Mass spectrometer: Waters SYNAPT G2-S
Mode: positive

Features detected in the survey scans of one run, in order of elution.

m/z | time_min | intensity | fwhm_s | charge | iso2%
273.185 | 6.43 | 1.3e3 | 79 | - | -
291.157 | 6.43 | 1.2e3 | 66 | - | -
163.112 | 6.43 | 1.2e3 | 65 | - | -
367.209 | 6.43 | 1.1e3 | 29 | - | -
249.148 | 6.43 | 9.4e2 | 86 | - | -
263.163 | 6.51 | 2.3e3 | 49 | - | -
277.216 | 6.51 | 2.1e3 | 36 | - | -
187.113 | 6.51 | 2.1e3 | 22 | - | -
337.162 | 6.51 | 2.0e3 | 49 | - | -
427.194 | 6.51 | 1.9e3 | 46 | - | -
205.122 | 6.51 | 1.7e3 | 61 | - | -
189.128 | 6.51 | 1.4e3 | 75 | - | -
185.133 | 6.51 | 1.3e3 | 49 | - | -
295.226 | 6.51 | 1.2e3 | 25 | - | -
397.185 | 6.51 | 1.1e3 | 41 | - | -
229.158 | 6.51 | 8.7e2 | 69 | - | -
557.293 | 6.51 | 8.5e2 | 32 | - | -
379.173 | 6.51 | 7.0e2 | 49 | - | -
245.153 | 6.57 | 2.2e3 | 32 | - | -
324.156 | 6.57 | 2.1e3 | 42 | - | -
109.102 | 6.57 | 2.1e3 | 61 | - | -
143.087 | 6.57 | 1.6e3 | 66 | - | -
233.154 | 6.57 | 1.6e3 | 73 | - | -
175.148 | 6.57 | 1.3e3 | 82 | - | -
333.205 | 6.57 | 1.2e3 | 86 | - | -
299.236 | 6.65 | 1.5e3 | 42 | - | -
199.149 | 6.65 | 1.3e3 | 61 | - | -
553.261 | 6.65 | 1.2e3 | 49 | - | -
393.188 | 6.65 | 8.7e2 | 24 | - | -
353.193 | 6.71 | 2.3e3 | 41 | - | -
193.122 | 6.71 | 1.9e3 | 58 | - | -
231.139 | 6.71 | 1.8e3 | 32 | - | -
481.202 | 6.71 | 1.5e3 | 58 | - | -
275.200 | 6.71 | 1.5e3 | 41 | - | -
407.203 | 6.71 | 1.3e3 | 37 | - | -
539.280 | 6.71 | 1.3e3 | 46 | - | -
438.215 | 6.71 | 1.2e3 | 41 | - | -
307.189 | 6.71 | 1.1e3 | 65 | - | -
271.169 | 6.71 | 9.5e2 | 36 | - | -
555.277 | 6.71 | 8.4e2 | 29 | - | -
363.178 | 6.77 | 1.4e3 | 54 | - | -
371.257 | 6.77 | 1.3e3 | 41 | - | -
323.146 | 6.77 | 1.3e3 | 46 | - | -
481.208 | 6.77 | 1.2e3 | 53 | - | -
291.195 | 6.77 | 8.4e2 | 44 | - | -
319.190 | 6.85 | 2.3e3 | 17 | - | -
309.167 | 6.85 | 2.2e3 | 53 | - | -
301.179 | 6.85 | 2.1e3 | 24 | - | -
144.992 | 6.85 | 1.7e3 | 61 | - | -
501.208 | 6.85 | 1.7e3 | 29 | - | -
309.205 | 6.85 | 1.6e3 | 20 | - | -
425.217 | 6.85 | 1.5e3 | 34 | - | -
427.233 | 6.85 | 1.4e3 | 17 | - | -
359.184 | 6.85 | 1.3e3 | 29 | - | -
531.295 | 6.85 | 1.2e3 | 17 | - | -
261.184 | 6.85 | 1.1e3 | 44 | - | -
375.214 | 6.85 | 1.1e3 | 32 | - | -
209.154 | 6.85 | 1.0e3 | 29 | - | -
335.183 | 6.85 | 9.5e2 | 57 | - | -
243.211 | 6.85 | 9.3e2 | 44 | - | -
247.132 | 6.85 | 7.2e2 | 33 | - | -
363.215 | 6.85 | 6.6e2 | 33 | - | -
421.257 | 6.85 | 6.1e2 | 53 | - | -
561.340 | 6.91 | 2.1e3 | 24 | - | -
455.225 | 6.91 | 1.7e3 | 22 | - | -
233.190 | 6.99 | 2.0e3 | 20 | - | -
261.147 | 6.99 | 1.8e3 | 58 | - | -
215.180 | 6.99 | 1.4e3 | 29 | - | -
165.091 | 6.99 | 1.3e3 | 32 | - | -
394.227 | 6.99 | 7.8e2 | 49 | - | -
217.122 | 7.05 | 2.0e3 | 86 | - | -
283.171 | 7.05 | 1.1e3 | 50 | - | -
263.200 | 7.05 | 9.6e2 | 36 | - | -
523.250 | 7.05 | 8.6e2 | 32 | - | -
464.282 | 7.05 | 6.8e2 | 15 | - | -
195.912 | 7.05 | 5.9e2 | 48 | - | -
231.136 | 7.05 | 4.8e2 | 15 | - | -
321.243 | 7.13 | 2.1e3 | 33 | - | -
495.221 | 7.13 | 1.5e3 | 33 | - | -
397.310 | 7.13 | 1.5e3 | 24 | - | -
227.128 | 7.13 | 9.9e2 | 29 | - | -
537.263 | 7.13 | 8.9e2 | 45 | - | -
457.240 | 7.13 | 8.5e2 | 17 | - | -
527.317 | 7.13 | 8.2e2 | 17 | - | -
563.282 | 7.13 | 7.7e2 | 28 | - | -
331.189 | 7.13 | 6.7e2 | 42 | - | -
231.174 | 7.13 | 5.9e2 | 37 | - | -
377.229 | 7.19 | 2.4e3 | 17 | - | -
289.178 | 7.19 | 2.3e3 | 25 | - | -
337.235 | 7.19 | 2.1e3 | 25 | - | -
535.247 | 7.19 | 2.0e3 | 45 | - | -
419.240 | 7.19 | 1.7e3 | 29 | - | -
459.196 | 7.19 | 1.5e3 | 17 | - | -
191.180 | 7.19 | 1.4e3 | 17 | - | -
140.069 | 7.19 | 1.3e3 | 74 | - | -
261.221 | 7.19 | 1.0e3 | 15 | - | -
367.209 | 7.19 | 8.5e2 | 33 | - | -
293.210 | 7.19 | 7.8e2 | 44 | - | -
483.254 | 7.19 | 7.7e2 | 33 | - | -
469.277 | 7.19 | 5.0e2 | 40 | - | -
366.263 | 7.25 | 2.3e3 | 12 | - | -
523.287 | 7.25 | 2.1e3 | 15 | - | -
277.141 | 7.25 | 8.3e2 | 32 | - | -
519.254 | 7.25 | 6.6e2 | 35 | - | -
271.244 | 7.25 | 5.6e2 | 28 | - | -
279.193 | 7.25 | 4.6e2 | 28 | - | -
493.240 | 7.25 | 4.3e2 | 24 | - | -
525.269 | 7.32 | 3.9e2 | 25 | - | -
233.079 | 7.32 | 3.2e2 | 76 | - | -
495.257 | 7.38 | 1.8e3 | 25 | - | -
395.167 | 7.38 | 1.8e3 | 16 | - | -
383.330 | 7.38 | 1.0e3 | 16 | - | -
239.089 | 7.38 | 4.4e2 | 35 | - | -
481.277 | 7.38 | 3.4e2 | 33 | - | -
287.162 | 7.46 | 1.3e3 | 16 | - | -
507.255 | 7.46 | 1.2e3 | 21 | - | -
537.264 | 7.46 | 1.1e3 | 16 | - | -
117.960 | 7.46 | 9.3e2 | 116 | - | -
185.115 | 7.46 | 4.0e2 | 45 | - | -
209.153 | 7.46 | 3.1e2 | 33 | - | -
245.101 | 7.46 | 2.6e2 | 69 | - | -
116.973 | 7.46 | 2.2e2 | 72 | - | -
100.957 | 7.52 | 2.0e3 | 129 | - | -
115.965 | 7.52 | 1.8e3 | 125 | - | -
441.185 | 7.52 | 1.6e3 | 16 | - | -
497.270 | 7.52 | 7.1e2 | 28 | - | -
149.024 | 7.52 | 6.8e2 | 28 | - | -
495.289 | 7.52 | 4.4e2 | 36 | - | -
347.221 | 7.52 | 3.7e2 | 28 | - | -
385.182 | 7.52 | 3.3e2 | 28 | - | -
112.967 | 7.52 | 3.1e2 | 56 | - | -
302.233 | 7.66 | 4.4e2 | 40 | - | -
507.294 | 7.71 | 4.3e2 | 25 | - | -
133.977 | 7.71 | 2.6e2 | 28 | - | -
148.113 | 7.71 | 2.2e2 | 28 | - | -
137.964 | 7.71 | 1.9e2 | 56 | - | -
171.149 | 7.79 | 9.5e2 | 61 | - | -
329.229 | 7.79 | 8.4e2 | 16 | - | -
293.173 | 7.79 | 7.0e2 | 28 | - | -
140.993 | 7.79 | 3.5e2 | 53 | - | -
136.049 | 7.79 | 2.1e2 | 23 | - | -
359.219 | 7.85 | 3.5e2 | 28 | - | -
114.980 | 7.85 | 2.2e2 | 39 | - | -
547.285 | 7.93 | 1.0e3 | 23 | - | -
174.129 | 7.93 | 9.6e2 | 21 | - | -
239.093 | 7.93 | 2.2e2 | 35 | - | -
311.219 | 7.93 | 2.0e2 | 36 | - | -
304.299 | 7.99 | 1.9e3 | 12 | - | -
337.234 | 7.99 | 1.8e3 | 20 | - | -
279.095 | 7.99 | 1.8e3 | 20 | 1 | -
239.162 | 7.99 | 9.7e2 | 16 | - | -
186.186 | 7.99 | 5.3e2 | 23 | - | -
143.982 | 7.99 | 2.8e2 | 76 | - | -
295.187 | 7.99 | 2.0e2 | 36 | - | -
157.084 | 7.99 | 1.8e2 | 28 | - | -
307.189 | 8.06 | 2.3e3 | 15 | - | -
141.984 | 8.06 | 1.5e3 | 129 | - | -
253.140 | 8.06 | 4.9e2 | 33 | - | -
282.224 | 8.06 | 3.9e2 | 28 | - | -
149.061 | 8.06 | 3.1e2 | 20 | - | -
303.193 | 8.06 | 2.7e2 | 43 | - | -
313.162 | 8.06 | 2.3e2 | 36 | - | -
138.981 | 8.06 | 2.3e2 | 48 | - | -
224.030 | 8.06 | 1.8e2 | 28 | - | -
268.300 | 8.12 | 6.1e2 | 36 | - | -
351.215 | 8.12 | 5.1e2 | 31 | - | -
283.189 | 8.12 | 4.1e2 | 20 | - | -
165.114 | 8.12 | 3.4e2 | 43 | - | -
414.301 | 8.12 | 3.3e2 | 33 | - | -
178.123 | 8.12 | 2.9e2 | 43 | - | -
144.082 | 8.12 | 1.3e2 | 31 | - | -
286.310 | 8.18 | 9.2e2 | 20 | - | -
307.225 | 8.18 | 2.3e2 | 28 | - | -
333.152 | 8.18 | 2.1e2 | 41 | - | -
337.320 | 8.18 | 1.9e2 | 33 | - | -
449.198 | 8.18 | 1.8e2 | 23 | - | -
241.178 | 8.26 | 1.8e3 | 16 | - | -
249.182 | 8.26 | 1.1e3 | 31 | - | -
271.187 | 8.26 | 8.8e2 | 28 | - | -
329.209 | 8.31 | 5.6e2 | 21 | - | -
321.204 | 8.31 | 5.1e2 | 16 | - | -
221.118 | 8.31 | 2.2e2 | 33 | - | -
251.125 | 8.31 | 1.9e2 | 23 | - | -
165.992 | 8.39 | 5.0e2 | 109 | - | -
436.346 | 8.39 | 4.9e2 | 33 | 1 | -
153.067 | 8.39 | 4.0e2 | 20 | - | -
311.125 | 8.39 | 3.8e2 | 36 | - | -
140.995 | 8.39 | 3.3e2 | 35 | - | -
133.975 | 8.39 | 2.9e2 | 35 | - | -
121.041 | 8.39 | 1.8e2 | 24 | - | -
114.091 | 8.39 | 1.6e2 | 31 | - | -
124.965 | 8.45 | 1.4e3 | 72 | - | -
179.107 | 8.45 | 3.1e2 | 24 | - | -
189.115 | 8.45 | 2.5e2 | 63 | - | -
162.102 | 8.45 | 2.4e2 | 56 | - | -
301.161 | 8.45 | 2.3e2 | 31 | - | -
441.299 | 8.45 | 2.2e2 | 28 | - | -
133.064 | 8.53 | 1.3e3 | 121 | - | -
263.198 | 8.53 | 6.6e2 | 31 | - | -
293.209 | 8.53 | 5.1e2 | 36 | - | -
132.057 | 8.53 | 3.4e2 | 72 | - | -
335.219 | 8.59 | 1.9e3 | 16 | - | -
105.034 | 8.59 | 1.0e3 | 25 | - | -
143.959 | 8.59 | 3.3e2 | 87 | - | -
235.205 | 8.59 | 2.9e2 | 43 | - | -
313.235 | 8.64 | 1.5e3 | 23 | - | -
213.113 | 8.64 | 2.7e2 | 41 | - | -
639.375 | 8.72 | 2.0e3 | 16 | - | -
279.193 | 8.72 | 1.4e3 | 20 | - | -
100.511 | 8.72 | 5.3e2 | 89 | - | -
167.987 | 8.72 | 3.4e2 | 56 | - | -
149.024 | 8.78 | 1.9e3 | 17 | - | -
277.214 | 8.78 | 1.1e3 | 25 | - | -
126.961 | 8.78 | 5.8e2 | 89 | - | -
449.287 | 8.78 | 5.5e2 | 17 | - | -
174.091 | 8.86 | 4.1e2 | 93 | - | -
771.484 | 9.00 | 1.3e3 | 12 | - | -
343.131 | 9.00 | 9.2e2 | 20 | - | -
343.224 | 9.00 | 8.7e2 | 12 | - | -
561.397 | 9.00 | 4.3e2 | 40 | - | -
398.239 | 9.00 | 3.1e2 | 40 | - | -
546.400 | 9.06 | 1.9e3 | 25 | - | -
327.100 | 9.06 | 1.8e3 | 12 | - | -
441.321 | 9.06 | 1.4e3 | 15 | - | -
156.043 | 9.06 | 7.7e2 | 65 | - | -
365.106 | 9.06 | 4.5e2 | 68 | - | -
363.250 | 9.12 | 1.7e3 | 17 | - | -
350.265 | 9.12 | 1.4e3 | 20 | - | -
399.214 | 9.12 | 7.1e2 | 20 | 1 | -
551.430 | 9.12 | 5.2e2 | 20 | - | -
381.261 | 9.20 | 3.0e2 | 24 | - | -
305.245 | 9.25 | 1.3e3 | 25 | - | -
443.297 | 9.25 | 6.7e2 | 17 | - | -
395.239 | 9.25 | 6.5e2 | 33 | - | -
482.406 | 9.25 | 6.4e2 | 24 | - | -
619.438 | 9.25 | 6.4e2 | 35 | - | -
614.483 | 9.25 | 5.8e2 | 28 | - | -
231.123 | 9.25 | 5.1e2 | 57 | - | -
355.245 | 9.25 | 4.4e2 | 40 | - | -
497.395 | 9.25 | 2.8e2 | 17 | - | -
473.344 | 9.33 | 1.9e3 | 33 | - | -
491.298 | 9.33 | 1.3e3 | 13 | - | -
151.098 | 9.33 | 7.6e2 | 80 | - | -
133.087 | 9.33 | 4.6e2 | 57 | - | -
622.470 | 9.39 | 5.8e2 | 20 | - | -
152.023 | 9.39 | 5.6e2 | 65 | - | -
136.049 | 9.39 | 5.2e2 | 149 | - | -
368.869 | 9.39 | 3.5e2 | 28 | - | -
349.186 | 9.39 | 3.4e2 | 24 | - | -
283.262 | 9.39 | 3.1e2 | 33 | - | -
405.263 | 9.39 | 2.9e2 | 28 | - | -
239.149 | 9.39 | 2.7e2 | 25 | - | -
261.131 | 9.47 | 1.2e3 | 255 | - | -
319.262 | 9.47 | 8.1e2 | 15 | - | -
325.273 | 9.47 | 7.4e2 | 20 | - | -
134.072 | 9.47 | 4.9e2 | 20 | - | -
339.249 | 9.47 | 4.4e2 | 40 | - | -
595.344 | 9.47 | 4.1e2 | 32 | - | -
343.173 | 9.47 | 3.8e2 | 148 | - | -
104.071 | 9.47 | 3.2e2 | 172 | - | -
256.264 | 9.53 | 2.1e3 | 20 | - | -
371.255 | 9.53 | 2.0e3 | 17 | - | -
383.277 | 9.53 | 1.7e3 | 20 | - | -
114.067 | 9.53 | 1.6e3 | 117 | - | -
427.303 | 9.53 | 1.4e3 | 28 | - | -
471.330 | 9.53 | 1.1e3 | 23 | - | -
373.234 | 9.53 | 9.6e2 | 20 | - | -
230.146 | 9.53 | 7.4e2 | 33 | - | -
224.030 | 9.53 | 6.6e2 | 108 | - | -
195.123 | 9.53 | 5.5e2 | 60 | - | -
234.894 | 9.53 | 4.2e2 | 116 | - | -
227.126 | 9.53 | 3.8e2 | 124 | - | -
242.848 | 9.53 | 3.8e2 | 76 | - | -
164.930 | 9.53 | 3.8e2 | 52 | - | -
391.280 | 9.53 | 3.7e2 | 24 | - | -
153.066 | 9.53 | 3.4e2 | 84 | - | -
284.814 | 9.53 | 3.1e2 | 53 | - | -
489.193 | 9.53 | 2.6e2 | 56 | - | -
200.863 | 9.59 | 1.4e3 | 81 | - | -
329.225 | 9.59 | 1.1e3 | 17 | - | -
122.925 | 9.59 | 7.0e2 | 28 | - | -
405.172 | 9.59 | 6.5e2 | 84 | - | -
160.097 | 9.59 | 4.5e2 | 60 | - | -
258.821 | 9.59 | 3.3e2 | 68 | - | -
190.098 | 9.59 | 2.7e2 | 45 | - | -
488.870 | 9.59 | 2.6e2 | 56 | - | -
166.085 | 9.67 | 2.2e3 | 96 | - | -
171.150 | 9.67 | 2.2e3 | 276 | - | -
282.280 | 9.67 | 1.2e3 | 17 | - | -
376.319 | 9.67 | 1.1e3 | 32 | - | -
337.104 | 9.67 | 1.0e3 | 85 | - | -
414.268 | 9.67 | 8.3e2 | 32 | - | -
213.147 | 9.67 | 7.7e2 | 33 | - | -
268.850 | 9.67 | 7.3e2 | 101 | - | -
220.112 | 9.67 | 7.0e2 | 65 | - | -
239.089 | 9.67 | 6.1e2 | 68 | - | -
187.095 | 9.67 | 6.1e2 | 137 | - | -
308.207 | 9.67 | 4.2e2 | 71 | - | -
286.954 | 9.67 | 4.1e2 | 36 | - | -
598.838 | 9.67 | 3.9e2 | 25 | - | -
194.129 | 9.67 | 3.6e2 | 37 | - | -
175.099 | 9.67 | 3.2e2 | 28 | - | -
351.253 | 9.67 | 3.1e2 | 52 | - | -
259.152 | 9.67 | 3.1e2 | 92 | - | -
401.139 | 9.67 | 3.0e2 | 43 | - | -
338.341 | 9.67 | 3.0e2 | 36 | - | -
184.889 | 9.73 | 2.2e3 | 88 | 1 | -
270.280 | 9.73 | 2.1e3 | 16 | - | -
261.110 | 9.73 | 1.6e3 | 32 | - | -
301.075 | 9.73 | 1.5e3 | 156 | - | -
187.127 | 9.73 | 1.5e3 | 252 | - | -
230.248 | 9.73 | 1.2e3 | 240 | - | -
250.178 | 9.73 | 1.0e3 | 16 | - | -
182.058 | 9.73 | 8.2e2 | 88 | - | -
353.266 | 9.73 | 7.1e2 | 32 | - | -
441.297 | 9.73 | 6.3e2 | 52 | - | -
125.071 | 9.73 | 6.1e2 | 96 | - | -
226.159 | 9.73 | 6.1e2 | 132 | - | -
216.126 | 9.73 | 5.5e2 | 28 | - | -
259.116 | 9.73 | 5.4e2 | 61 | - | -
241.179 | 9.73 | 4.8e2 | 43 | - | -
293.172 | 9.73 | 4.6e2 | 56 | - | -
449.198 | 9.73 | 4.3e2 | 104 | - | -
640.821 | 9.73 | 4.1e2 | 56 | - | -
436.856 | 9.73 | 3.8e2 | 45 | - | -
428.373 | 9.73 | 3.6e2 | 20 | - | -
162.112 | 9.73 | 3.5e2 | 71 | - | -
229.105 | 9.73 | 3.4e2 | 119 | - | -
190.110 | 9.73 | 3.2e2 | 65 | - | -
167.081 | 9.73 | 3.0e2 | 61 | - | -
750.782 | 9.73 | 3.0e2 | 131 | - | -
577.245 | 9.73 | 3.0e2 | 53 | - | -
192.138 | 9.73 | 2.8e2 | 28 | - | -
128.954 | 9.73 | 2.6e2 | 36 | - | -
317.121 | 9.80 | 1.9e3 | 259 | 1 | -
257.136 | 9.80 | 1.2e3 | 247 | - | -
207.111 | 9.80 | 9.6e2 | 97 | - | -
457.350 | 9.80 | 8.8e2 | 33 | - | -
252.877 | 9.80 | 8.6e2 | 81 | - | -
501.375 | 9.80 | 7.7e2 | 25 | - | -
566.888 | 9.80 | 6.0e2 | 81 | - | -
136.022 | 9.80 | 5.2e2 | 76 | - | -
245.137 | 9.80 | 5.0e2 | 223 | - | -
373.219 | 9.80 | 4.5e2 | 108 | - | -
398.242 | 9.80 | 4.0e2 | 68 | - | -
399.250 | 9.80 | 3.6e2 | 32 | - | -
280.097 | 9.80 | 3.4e2 | 68 | - | -
677.478 | 9.80 | 3.0e2 | 41 | - | -
504.844 | 9.80 | 2.8e2 | 45 | - | -
362.149 | 9.80 | 2.5e2 | 40 | - | -
204.114 | 9.80 | 2.4e2 | 44 | - | -
130.160 | 9.80 | 2.2e2 | 25 | - | -
291.157 | 9.80 | 2.2e2 | 36 | - | -
163.122 | 9.80 | 2.0e2 | 25 | - | -
236.168 | 9.86 | 9.5e2 | 109 | - | -
232.897 | 9.86 | 8.6e2 | 153 | - | -
135.003 | 9.86 | 7.1e2 | 140 | - | -
145.106 | 9.86 | 5.9e2 | 88 | - | -
350.253 | 9.86 | 5.7e2 | 88 | - | -
634.875 | 9.86 | 5.4e2 | 133 | - | -
216.837 | 9.86 | 5.0e2 | 84 | - | -
336.838 | 9.86 | 4.9e2 | 81 | - | -
255.119 | 9.86 | 4.7e2 | 71 | - | -
452.832 | 9.86 | 3.9e2 | 28 | - | -
610.181 | 9.86 | 3.9e2 | 68 | - | -
285.131 | 9.86 | 3.9e2 | 184 | - | -
141.067 | 9.86 | 3.6e2 | 23 | - | -
284.825 | 9.86 | 2.8e2 | 43 | - | -
684.198 | 9.86 | 2.6e2 | 69 | - | -
221.115 | 9.86 | 2.6e2 | 65 | - | -
524.825 | 9.86 | 2.4e2 | 41 | - | -
413.323 | 9.94 | 1.1e3 | 25 | - | -
320.863 | 9.94 | 6.1e2 | 60 | - | -
718.829 | 9.94 | 5.8e2 | 41 | - | -
404.824 | 9.94 | 4.1e2 | 36 | - | -
303.103 | 9.94 | 4.0e2 | 16 | - | -
246.206 | 9.94 | 3.9e2 | 76 | - | -
611.181 | 9.94 | 3.9e2 | 25 | - | -
190.911 | 9.94 | 3.0e2 | 36 | - | -
218.130 | 9.94 | 2.9e2 | 51 | - | -
231.251 | 9.94 | 2.7e2 | 59 | - | -
377.177 | 9.94 | 2.3e2 | 53 | - | -
273.094 | 10.00 | 1.4e3 | 236 | - | -
305.155 | 10.00 | 5.9e2 | 100 | - | -
466.821 | 10.06 | 9.2e2 | 23 | - | -
304.300 | 10.06 | 5.0e2 | 165 | - | -
556.860 | 10.06 | 3.5e2 | 80 | - | -
222.148 | 10.06 | 2.6e2 | 28 | - | -
361.239 | 10.06 | 2.3e2 | 31 | - | -
284.295 | 10.14 | 1.2e3 | 44 | - | -
174.128 | 10.14 | 1.2e3 | 239 | - | -
302.078 | 10.14 | 6.3e2 | 49 | - | -
333.152 | 10.14 | 4.8e2 | 165 | - | -
190.134 | 10.14 | 3.5e2 | 223 | - | -
231.084 | 10.14 | 3.2e2 | 44 | - | -
354.895 | 10.14 | 3.2e2 | 96 | - | -
122.072 | 10.14 | 2.6e2 | 73 | - | -
199.095 | 10.14 | 2.5e2 | 36 | - | -
199.181 | 10.19 | 1.3e3 | 260 | 1 | -
220.111 | 10.19 | 6.4e2 | 56 | - | -
